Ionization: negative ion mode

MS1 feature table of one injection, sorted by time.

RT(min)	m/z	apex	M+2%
14.13	251.016	6.4e4	-
14.13	380.048	6.3e4	-
14.13	174.955	5.5e4	-
14.13	156.078	5.4e4	-
14.13	226.997	4.8e4	-
14.13	125.900	4.2e4	-
14.13	293.064	4.0e4	-
14.15	369.199	1.1e5	-
14.15	195.087	3.0e5	-
14.15	142.999	1.6e5	-
14.15	178.060	1.0e5	-
14.15	188.021	7.8e4	-
14.15	245.088	5.2e4	-
14.15	182.110	4.9e4	-
14.18	101.025	4.2e5	-
14.18	138.094	1.7e5	-
14.18	205.095	1.5e5	-
14.18	127.999	1.0e5	-
14.18	187.071	4.4e4	-
14.18	155.994	4.3e4	-
14.28	173.958	8.0e4	-
14.33	169.099	4.7e4	-
14.51	111.009	4.4e5	-
14.59	123.902	1.2e5	-
14.59	125.900	4.5e4	-
14.64	121.030	2.0e5	-
14.67	99.009	5.3e5	-
14.90	128.036	3.4e5	-
14.90	110.025	2.6e5	-
14.90	71.014	1.9e5	-
14.97	299.005	8.4e4	-
15.06	258.921	9.7e4	-
15.14	101.025	3.5e5	-
15.16	117.020	4.8e5	-
15.16	145.015	2.9e5	-
15.16	220.937	4.1e4	-
15.19	232.925	1.3e5	-
15.29	137.941	5.5e4	-
15.31	320.896	4.4e4	-
15.32	74.025	1.7e5	-
15.32	156.944	5.9e4	-
15.34	117.020	5.3e5	-
15.34	101.025	3.6e5	-
15.34	110.025	2.5e5	-
15.47	121.030	2.0e5	-
15.47	142.999	7.0e4	-
15.47	140.966	5.2e4	-
15.55	194.940	4.1e4	-
15.60	238.893	4.9e4	-
15.76	145.015	2.5e5	-
15.76	142.999	7.4e4	-
15.78	117.020	5.1e5	-
15.78	96.970	2.3e5	-
15.83	76.970	1.6e5	-
15.94	101.025	3.5e5	-
15.94	298.914	6.0e4	-
15.96	406.904	7.0e4	-
15.99	128.036	2.9e5	-
16.15	117.019	4.7e5	-
16.15	76.970	1.7e5	-
16.17	234.873	4.9e4	-
16.22	128.036	3.1e5	-
16.33	128.036	3.1e5	-
16.35	117.020	5.1e5	-
16.43	240.871	7.3e4	-
16.51	117.020	5.1e5	-
16.53	238.871	6.4e4	-
16.53	237.872	4.9e4	-
16.56	90.972	6.5e4	-
16.59	99.009	4.7e5	-
16.59	111.009	3.8e5	-
16.59	101.025	3.5e5	-
16.59	128.036	3.2e5	-
16.59	110.025	2.4e5	-
16.59	145.015	2.2e5	-
16.59	105.019	1.4e5	-
16.64	135.945	1.1e5	-
16.72	145.015	2.1e5	-
16.84	99.009	4.9e5	-
16.84	128.036	3.5e5	-
16.84	101.025	3.3e5	-
16.84	145.015	2.1e5	-
16.87	314.887	6.9e4	-
16.95	250.948	9.3e4	-
17.03	142.999	4.7e4	-
17.05	128.036	3.0e5	-
17.05	145.015	1.8e5	-
17.05	328.926	1.2e5	-
17.08	117.020	5.0e5	-
17.13	350.862	8.9e4	-
17.13	134.048	3.9e4	-
17.16	128.036	3.0e5	-
17.16	192.912	1.3e5	-
17.16	273.884	1.0e5	-
17.16	132.868	5.5e4	-
17.16	274.881	4.8e4	-
17.23	74.025	1.8e5	-
17.23	145.015	1.8e5	-
17.34	196.904	8.7e4	-
17.34	172.971	6.4e4	-
17.36	195.906	3.4e5	-
17.47	117.020	5.0e5	-
17.47	99.009	4.0e5	-
17.47	101.025	3.2e5	-
17.47	145.015	1.7e5	-
17.49	121.030	2.0e5	-
17.65	128.036	2.8e5	-
17.65	117.929	2.0e5	-
17.67	117.020	4.7e5	-
17.67	131.035	8.3e4	-
17.67	254.920	6.2e4	-
17.78	117.020	4.5e5	-
17.78	154.960	4.4e4	-
17.80	128.036	3.0e5	-
17.83	122.968	1.4e5	-
17.88	110.025	2.3e5	-
17.88	71.014	1.6e5	-
17.88	180.959	6.8e4	-
17.91	99.009	4.2e5	-
17.91	101.025	3.5e5	-
17.91	246.930	5.6e4	-
17.93	290.946	9.5e4	-
17.96	354.880	4.4e4	-
18.01	204.914	6.4e4	-
18.03	310.878	5.9e4	-
18.04	162.961	5.5e5	-
18.04	244.906	6.8e4	-
18.06	118.927	6.6e4	-
18.06	350.871	4.8e4	-
18.08	416.843	5.7e4	-
18.11	94.993	1.6e5	-
18.11	143.108	1.2e5	-
18.14	117.929	2.7e5	-
18.14	80.965	1.2e5	-
18.14	114.934	1.1e5	-
18.14	120.973	6.3e4	-
18.14	746.749	4.5e4	-
18.16	143.916	4.7e4	-
18.19	99.009	4.7e5	-
18.19	128.036	2.8e5	-
18.19	110.025	2.4e5	-
18.19	145.015	2.1e5	-
18.19	979.350	5.9e4	-
18.19	909.039	5.8e4	-
18.22	138.911	4.0e4	-
18.24	121.030	2.2e5	-
18.24	100.988	1.1e5	-
18.24	122.962	8.4e4	-
18.24	803.074	7.1e4	-
18.24	874.053	5.7e4	-
18.24	838.733	4.4e4	-
18.27	966.019	1.2e5	-
18.27	188.930	1.2e5	-
18.27	188.949	1.1e5	-
18.27	96.978	8.8e4	-
18.27	754.423	8.1e4	-
18.27	246.930	5.2e4	-
18.29	162.952	2.3e5	-
18.29	163.014	1.1e5	-
18.29	860.721	7.0e4	-
18.29	306.922	6.6e4	-
18.29	115.003	5.8e4	-
18.29	146.025	5.7e4	-
18.31	852.724	7.4e4	-
18.31	107.934	6.6e4	-
18.31	232.925	6.4e4	-
18.31	140.934	6.1e4	-
18.31	254.929	4.1e4	-
18.34	162.953	4.7e5	-
18.34	79.865	1.7e5	-
18.34	161.953	9.4e4	-
18.34	182.924	9.1e4	-
18.34	322.889	6.8e4	-
18.36	163.017	2.5e5	-
18.36	229.026	1.9e5	-
18.36	105.936	1.3e5	-
18.36	295.041	1.2e5	-
18.36	335.062	9.2e4	-
18.36	228.914	8.9e4	-
18.36	85.752	7.9e4	-
18.36	485.855	7.6e4	-
18.36	294.877	6.9e4	-
18.36	262.919	6.1e4	-
18.36	386.882	6.0e4	-
18.36	116.935	6.0e4	-
18.36	364.881	5.3e4	-
18.36	310.878	5.1e4	-
18.39	162.966	2.9e5	-
18.39	99.007	2.8e5	-
18.39	286.891	2.5e5	-
18.39	726.781	2.1e5	-
18.39	101.989	1.9e5	-
18.39	228.948	1.6e5	-
18.39	458.828	1.4e5	-
18.39	951.196	1.2e5	-
18.39	100.959	7.3e4	-
18.39	337.904	4.3e4	-
18.41	372.894	9.4e4	-
18.41	294.927	8.4e4	-
18.41	347.714	5.7e4	-
